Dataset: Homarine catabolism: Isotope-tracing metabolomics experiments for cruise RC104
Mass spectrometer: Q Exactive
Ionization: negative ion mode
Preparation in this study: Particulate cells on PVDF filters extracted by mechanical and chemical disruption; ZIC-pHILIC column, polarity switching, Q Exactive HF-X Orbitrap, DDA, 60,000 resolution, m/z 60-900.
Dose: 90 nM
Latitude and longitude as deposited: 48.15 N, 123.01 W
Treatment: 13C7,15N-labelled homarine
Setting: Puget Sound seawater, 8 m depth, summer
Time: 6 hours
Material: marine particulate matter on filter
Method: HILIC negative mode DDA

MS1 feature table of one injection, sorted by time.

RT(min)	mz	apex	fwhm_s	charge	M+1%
17.26	79.0289	1.3e4	16	-	-
17.26	134.9720	1.3e4	22	-	-
17.26	282.8977	1.3e4	8	-	-
17.28	141.0004	6.8e4	53	-	-
17.28	238.9485	3.0e4	76	-	-
17.28	125.8984	1.4e4	18	-	-
17.30	211.2807	3.4e4	13	-	-
17.30	336.8623	1.6e4	32	-	-
17.30	380.8531	1.5e4	36	-	-
17.30	292.9235	1.4e4	14	-	-
17.30	212.2371	1.3e4	20	-	-
17.30	61.0087	1.3e4	16	-	-
17.32	274.8811	2.6e4	85	-	-
17.34	61.0005	1.0e5	13	-	-
17.34	112.9844	4.2e4	151	-	-
17.34	121.0283	3.1e4	9	-	-
17.34	106.9425	2.4e4	12	-	-
17.34	112.9981	1.6e4	74	-	-
17.34	132.8669	1.4e4	16	-	-
17.34	212.0256	1.3e4	25	-	-
17.36	112.9361	1.7e4	25	-	-
17.38	123.0552	1.1e5	85	-	-
17.38	131.0353	1.0e5	15	-	-
17.38	107.0432	7.7e4	35	-	-
17.38	175.0618	6.3e4	35	-	-
17.38	66.0085	5.7e4	8	-	-
17.38	65.9973	5.0e4	6	-	-
17.38	90.0085	4.9e4	5	-	-
17.38	76.9868	3.2e4	21	-	-
17.38	146.0714	3.1e4	10	-	-
17.38	119.0239	3.1e4	10	-	-
17.38	92.0323	2.2e4	11	-	-
17.38	215.0823	1.9e4	61	-	-
17.38	200.0936	1.6e4	9	-	-
17.38	121.0033	1.2e4	24	-	-
17.41	161.0460	3.2e4	38	-	-
17.41	160.0620	2.0e4	7	-	-
17.41	135.0666	2.0e4	16	-	-
17.41	61.1153	1.9e4	7	-	-
17.41	162.0777	1.8e4	47	-	-
17.41	250.8940	1.4e4	16	-	-
17.41	177.0411	1.4e4	24	-	-
17.41	137.0539	1.3e4	21	-	-
17.41	162.0300	1.2e4	24	-	-
17.43	256.8904	8.1e4	483	-	-
17.43	198.9556	2.2e4	123	-	-
17.43	109.0759	1.9e4	45	-	-
17.43	212.1232	1.8e4	22	-	-
17.45	61.0169	3.7e4	12	-	-
17.45	157.0107	1.2e4	16	-	-
17.47	141.0004	6.0e4	23	-	-
17.47	61.0159	1.7e4	13	-	-
17.47	232.9240	1.3e4	12	-	-
17.50	61.0359	3.6e4	12	-	-
17.50	118.0035	1.8e4	31	-	-
17.52	121.0284	3.0e4	11	-	-
17.52	61.9981	2.3e4	38	-	-
17.52	93.0001	1.4e4	116	-	-
17.52	61.0255	1.2e4	19	-	-
17.54	174.0666	2.4e4	8	-	-
17.54	176.0458	1.6e4	29	-	-
17.54	224.9184	1.6e4	40	-	-
17.54	315.8835	1.5e4	22	-	-
17.56	207.9527	2.1e4	34	-	-
17.56	295.8873	1.6e4	18	-	-
17.56	296.8832	1.4e4	89	-	-
17.56	254.4029	1.4e4	16	-	-
17.58	121.0283	3.4e4	8	-	-
17.58	207.9266	1.4e4	18	-	-
17.58	258.8827	1.3e4	33	-	-
17.60	95.9789	5.2e4	33	-	-
17.60	212.0166	3.1e4	17	-	-
17.60	190.9514	1.4e4	12	-	-
17.60	290.8662	1.4e4	8	-	-
17.63	272.9243	4.2e4	182	-	-
17.63	322.8622	2.6e4	37	-	-
17.63	99.9246	1.8e4	38	-	-
17.63	264.8995	1.5e4	20	-	-
17.65	61.0005	1.1e5	24	-	-
17.65	224.9070	1.9e4	8	-	-
17.67	131.0352	7.9e4	13	-	-
17.67	146.0350	3.2e4	19	-	-
17.67	94.9125	1.8e4	10	-	-
17.67	147.0301	1.4e4	25	-	-
17.67	129.0295	1.2e4	9	-	-
17.67	345.8610	1.2e4	16	-	-
17.72	220.9161	2.7e4	17	-	-
17.72	252.8921	1.9e4	47	-	-
17.72	182.9549	1.4e4	87	-	-
17.73	134.9808	3.7e4	183	-	-
17.73	61.0361	3.1e4	9	-	-
17.73	149.0541	1.8e4	23	-	-
17.73	63.9913	1.3e4	17	-	-
17.76	235.1211	1.8e4	52	-	-
17.76	194.9518	1.7e4	31	-	-
17.76	107.0368	1.4e4	13	-	-
17.78	303.8762	2.4e4	34	-	-
17.78	79.0289	1.7e4	17	-	-
17.78	143.0353	1.4e4	8	-	-
17.80	126.0298	1.9e4	38	-	-
17.80	183.0670	1.7e4	13	-	-
17.80	212.0266	1.2e4	6	-	-
17.83	121.0283	4.1e4	11	-	-
17.83	61.1153	1.9e4	21	-	-
17.85	211.9172	4.4e4	14	-	-
17.85	212.8745	2.9e4	11	-	-
17.85	236.9145	2.0e4	63	-	-
17.85	216.9304	1.4e4	9	-	-
17.85	290.8660	1.2e4	7	-	-
17.87	88.0028	1.6e4	23	-	-
17.87	298.9033	1.5e4	30	-	-
17.89	302.0250	3.7e4	17	-	-
17.89	327.8630	1.7e4	38	-	-
17.89	190.9513	1.7e4	47	-	-
17.89	254.9191	1.3e4	9	-	-
17.91	141.0004	7.1e4	86	-	-
17.91	61.0362	3.7e4	16	-	-
17.91	61.0145	2.3e4	27	-	-
17.91	245.9136	2.2e4	9	-	-
17.91	324.8546	1.8e4	48	-	-
17.93	212.1161	1.4e4	12	-	-
17.95	199.1697	1.6e4	28	-	-
17.95	147.0303	1.5e4	19	-	-
17.97	142.9621	2.3e4	88	-	-
17.97	274.9219	1.6e4	53	-	-
17.97	212.0253	1.5e4	62	-	-
17.99	166.0535	4.6e4	205	-	-
17.99	264.8996	1.5e4	16	-	-
17.99	158.9555	1.3e4	15	-	-
17.99	200.9566	1.3e4	37	-	-
17.99	287.3888	1.3e4	15	-	-
17.99	316.8657	1.2e4	8	-	-
18.02	121.0283	3.4e4	19	-	-
18.02	212.0174	3.3e4	31	-	-
18.02	228.0886	2.1e4	42	-	-
18.02	176.0822	1.8e4	25	-	-
18.02	254.9261	1.5e4	52	-	-
18.02	225.0890	1.3e4	22	-	-
18.02	210.9074	1.2e4	24	-	-
18.04	61.0005	1.1e5	16	-	-
18.04	131.0352	1.0e5	13	-	-
18.04	61.1148	8.5e4	25	-	-
18.04	212.8730	4.2e4	13	-	-
18.04	211.2807	4.1e4	43	-	-
18.04	256.9110	2.6e4	23	-	-
18.04	295.8875	1.9e4	19	-	-
18.04	107.0367	1.6e4	18	-	-
18.06	210.0780	1.8e4	10	-	-
18.06	146.0966	1.5e4	27	-	-
18.06	135.0189	1.5e4	6	-	-
18.06	149.0347	1.4e4	13	-	-
18.11	212.2373	1.3e4	21	-	-
18.11	243.0997	1.3e4	8	-	-
18.13	61.0167	4.0e4	5	-	-
18.13	224.9271	1.6e4	15	-	-
18.13	160.9639	1.4e4	30	-	-
18.13	63.9913	1.3e4	14	-	-
18.13	282.9031	1.3e4	28	-	-
18.15	190.9180	8.2e4	250	-	-
18.15	302.0268	3.2e4	16	-	-
18.15	233.9061	1.8e4	8	-	-
18.15	61.0044	1.5e4	12	-	-
18.15	207.0885	1.3e4	16	-	-
18.17	212.0182	3.3e4	12	-	-
18.17	61.0264	1.3e4	13	-	-
18.20	61.0169	3.7e4	4	-	-
18.22	212.1312	3.9e4	35	-	-
18.22	61.0185	3.3e4	11	-	-
18.22	241.9072	1.3e4	9	-	-
18.24	319.8745	1.5e4	17	-	-
18.26	232.8957	2.9e4	26	-	-
18.26	287.8872	1.4e4	13	-	-
18.28	380.8529	1.8e4	37	-	-
18.35	211.2803	3.4e4	7	-	-
18.35	336.8621	2.1e4	25	-	-
18.35	265.9101	1.8e4	60	-	-
18.35	296.8830	1.7e4	34	-	-
18.35	118.0035	1.4e4	21	-	-
18.37	135.0302	2.5e4	50	-	-
18.37	150.9372	1.4e4	48	-	-
18.39	76.0027	2.4e4	7	-	-
18.39	157.0107	1.5e4	25	-	-
18.39	192.9094	1.3e4	17	-	-
18.39	148.0619	1.3e4	20	-	-
18.39	117.0909	1.2e4	53	-	-
18.41	61.0167	3.3e4	5	-	-
18.41	223.9305	1.5e4	16	-	-
18.41	106.0479	1.3e4	25	-	-
18.44	241.8949	3.9e4	37	-	-
18.44	61.0360	2.9e4	26	-	-
18.44	264.8997	1.4e4	11	-	-
18.44	154.9713	1.3e4	40	-	-
18.46	157.0511	8.5e4	16	1	12
18.46	121.0283	4.8e4	12	-	-
18.46	160.0620	2.9e4	9	-	-
18.46	190.9742	2.3e4	18	-	-
18.46	147.0302	2.2e4	21	-	-
18.46	204.0884	1.6e4	33	-	-
18.46	217.0726	1.6e4	19	-	-
18.46	96.9105	1.3e4	93	-	-
18.46	93.0001	1.3e4	43	-	-
18.48	61.1148	7.0e4	6	-	-
18.48	158.0463	2.2e4	25	-	-
18.48	94.0398	1.4e4	81	-	-
18.48	241.0841	1.4e4	14	-	-
18.50	211.2804	3.4e4	9	-	-
18.50	61.0166	2.9e4	5	-	-
18.50	205.0728	2.1e4	56	-	-
18.50	160.9639	1.5e4	48	-	-
18.50	328.8792	1.2e4	14	-	-
18.52	118.0079	8.1e4	120	-	-
18.52	252.8921	1.7e4	33	-	-
18.52	143.0353	1.3e4	63	-	-
18.54	183.0669	2.5e4	29	-	-
18.54	254.9013	1.7e4	28	-	-
18.54	224.9272	1.7e4	49	-	-
18.54	94.9125	1.3e4	57	-	-
18.57	303.8761	2.4e4	8	-	-
18.57	206.1625	1.9e4	78	-	-
18.59	290.8662	1.8e4	44	-	-
18.61	158.0351	1.6e4	25	-	-
18.61	277.8896	1.5e4	21	-	-
18.61	196.0624	1.5e4	41	-	-
18.61	172.0508	1.5e4	13	-	-
18.61	155.0354	1.4e4	16	-	-
18.63	95.0602	1.8e4	108	-	-
18.63	237.1241	1.8e4	64	-	-
18.63	146.9650	1.5e4	36	-	-
18.63	61.0024	1.3e4	62	-	-
18.66	211.2795	3.9e4	10	-	-
18.66	253.9025	3.7e4	74	-	-
18.66	61.0158	2.8e4	9	-	-
18.66	224.9070	1.9e4	8	-	-
18.66	189.9545	1.5e4	64	-	-
18.70	141.9653	2.1e4	29	-	-
18.70	265.9101	1.2e4	12	-	-
18.73	121.0283	3.5e4	21	-	-
18.73	324.8546	1.6e4	7	-	-
18.73	190.9514	1.5e4	40	-	-
18.73	388.8340	1.3e4	12	-	-
18.75	131.0352	7.4e4	6	-	-
18.75	145.0972	3.1e4	29	-	-
18.75	261.8913	1.6e4	8	-	-
18.75	227.9155	1.3e4	37	-	-
18.76	212.0940	8.7e4	33	-	-
18.76	61.0169	4.2e4	6	-	-
18.76	238.8885	2.1e4	56	-	-
18.76	254.9261	1.4e4	31	-	-
18.76	123.0382	1.3e4	12	-	-
18.78	212.1311	3.3e4	30	-	-
18.78	211.2806	3.2e4	9	-	-
18.78	200.0571	1.7e4	28	-	-
18.78	164.0651	1.5e4	19	-	-
18.78	177.0410	1.3e4	39	-	-
18.81	94.0034	2.8e4	6	-	-
18.81	142.0401	2.5e4	5	-	-
18.81	118.0035	1.7e4	18	-	-
18.81	149.0540	1.6e4	12	-	-
18.81	79.0289	1.6e4	29	-	-
18.81	199.0732	1.6e4	8	-	-
18.81	169.0511	1.5e4	44	-	-
18.81	147.0554	1.5e4	35	-	-
18.81	148.0619	1.4e4	21	-	-
18.81	207.0885	1.4e4	13	-	-
18.81	281.9061	1.4e4	13	-	-
18.83	61.0363	2.7e4	12	-	-
18.83	250.9476	2.2e4	64	-	-
18.83	158.0351	2.0e4	25	-	-
18.83	200.9566	1.5e4	33	-	-
18.85	212.0547	9.1e4	52	-	-
18.85	76.9868	3.3e4	30	-	-
18.85	67.0289	2.3e4	14	-	-
18.85	115.0137	2.3e4	14	-	-
18.85	129.0294	1.7e4	44	-	-
18.85	72.0078	1.3e4	17	-	-
18.88	303.8762	1.8e4	29	-	-
18.88	261.8912	1.8e4	58	-	-
18.90	214.0808	1.1e5	15	-	-
18.90	173.0461	5.7e4	13	-	-
18.90	198.0780	3.9e4	11	-	-
18.90	172.0621	3.9e4	26	-	-
18.90	178.0614	2.9e4	40	-	-
18.90	203.0932	2.5e4	43	-	-
18.90	107.0368	2.5e4	21	-	-
18.90	243.0997	2.1e4	14	-	-
18.90	172.0509	1.9e4	11	-	-
18.90	210.0779	1.9e4	31	-	-
18.90	155.0453	1.8e4	18	-	-
18.90	141.0659	1.8e4	28	-	-
18.90	230.1043	1.8e4	24	-	-
18.90	135.0383	1.4e4	36	-	-
18.90	176.0570	1.4e4	44	-	-
18.90	63.9913	1.4e4	11	-	-
18.90	232.0836	1.3e4	36	-	-
18.90	119.0352	1.3e4	24	-	-
18.92	212.0179	3.4e4	24	-	-
18.92	291.8688	1.9e4	43	-	-
18.92	298.9034	1.3e4	43	-	-
18.95	126.0186	1.3e4	23	-	-
18.97	192.9629	1.4e4	43	-	-
18.99	121.0283	3.1e4	11	-	-
19.04	61.0256	1.9e4	18	-	-
19.04	173.9769	1.7e4	22	-	-
19.04	265.9102	1.6e4	14	-	-
19.04	274.9218	1.5e4	12	-	-
19.06	256.9465	1.5e4	42	-	-
19.08	117.0446	1.9e4	45	-	-
19.08	135.0189	1.6e4	11	-	-
19.08	159.0303	1.4e4	43	-	-
19.11	121.0283	3.5e4	13	-	-
19.11	61.0166	1.5e4	16	-	-
19.13	61.9981	3.1e4	20	-	-
19.13	235.1211	1.7e4	59	-	-
19.13	150.9371	1.5e4	49	-	-
19.13	149.0347	1.4e4	49	-	-
19.13	61.0036	1.3e4	36	-	-
19.17	61.1148	8.8e4	19	-	-
19.17	211.2806	4.4e4	24	-	-
19.17	238.9073	1.6e4	60	-	-
19.17	296.8829	1.6e4	20	-	-
19.17	327.8628	1.5e4	49	-	-
19.17	117.0909	1.2e4	38	-	-
19.19	101.0344	3.9e4	256	-	-
19.19	167.0566	1.7e4	16	-	-
19.19	125.0709	1.5e4	106	-	-
19.19	63.9913	1.4e4	7	-	-
19.21	61.0361	3.8e4	24	-	-
19.21	76.9868	3.3e4	11	-	-
19.21	69.0081	3.1e4	66	-	-
19.21	61.0022	2.0e4	70	-	-
19.21	123.0301	1.6e4	55	-	-
19.24	122.9664	4.1e4	178	-	-
19.24	61.0364	1.8e4	22	-	-
19.24	292.9233	1.7e4	13	-	-
19.24	324.8545	1.5e4	19	-	-
19.24	212.0257	1.5e4	113	-	-
19.26	212.0188	2.5e4	16	-	-
19.26	290.8662	1.2e4	41	-	-
19.31	146.0349	4.0e4	8	-	-
19.31	122.0710	1.4e4	13	-	-
19.31	61.0255	1.4e4	19	-	-
19.31	217.0725	1.2e4	13	-	-
19.33	131.0352	1.1e5	22	-	-
19.33	162.0300	1.6e4	72	-	-
19.33	92.9743	1.6e4	144	-	-
19.33	203.0571	1.5e4	26	-	-
19.33	134.9719	1.5e4	42	-	-
19.33	211.0733	1.3e4	10	-	-
19.35	266.9441	1.6e4	32	-	-
19.35	160.9485	1.5e4	35	-	-
19.38	212.0941	7.2e4	12	-	-
19.38	154.9802	1.8e4	33	-	-
19.38	284.2676	1.3e4	26	-	-
19.38	254.9012	1.3e4	13	-	-
19.38	99.9245	1.3e4	108	-	-
19.40	131.0352	9.8e4	12	-	-
19.40	211.2805	3.8e4	19	-	-
19.40	76.0027	2.5e4	33	-	-
19.40	237.1241	1.6e4	81	-	-
19.40	316.8783	1.3e4	41	-	-
19.42	228.0886	1.9e4	49	-	-
19.42	61.1152	1.7e4	18	-	-
19.42	168.0406	1.6e4	51	-	-
19.42	298.9034	1.5e4	13	-	-
19.43	61.0164	3.1e4	25	-	-
19.43	165.0185	1.9e4	42	-	-
19.43	181.9581	1.5e4	32	-	-
19.46	173.1036	7.5e4	32	-	-
19.46	212.1315	3.3e4	44	-	-
19.46	274.9218	1.4e4	24	-	-
19.46	216.9304	1.2e4	20	-	-
19.48	61.0007	1.1e5	6	-	-
19.48	256.9465	1.5e4	22	-	-
19.50	121.0283	3.3e4	21	-	-
19.50	324.8548	1.6e4	8	-	-
19.50	227.9156	1.3e4	25	-	-
19.52	224.9182	1.9e4	23	-	-
19.52	119.0351	1.4e4	11	-	-
19.52	112.0504	1.4e4	15	-	-
19.52	199.0622	1.4e4	27	-	-
19.55	262.9074	3.1e4	68	-	-
19.57	224.9070	2.0e4	27	-	-
19.57	241.9071	1.8e4	43	-	-
19.57	157.0107	1.6e4	34	-	-
19.57	61.0167	1.5e4	6	-	-
19.57	319.8741	1.3e4	32	-	-
19.59	131.0815	1.9e4	19	-	-
19.59	296.8830	1.8e4	63	-	-
19.59	96.9960	1.7e4	39	-	-
19.59	99.0075	1.5e4	12	-	-
19.59	327.8629	1.5e4	20	-	-
19.59	123.0300	1.2e4	17	-	-
19.62	61.0007	1.1e5	8	-	-
19.62	214.9332	6.3e4	124	-	-
19.62	185.0462	1.4e4	17	-	-
19.62	196.9314	1.4e4	14	-	-
19.64	211.2802	2.9e4	15	-	-
19.64	203.0571	1.8e4	53	-	-
19.64	190.0615	1.5e4	39	-	-
19.64	189.9545	1.4e4	67	-	-
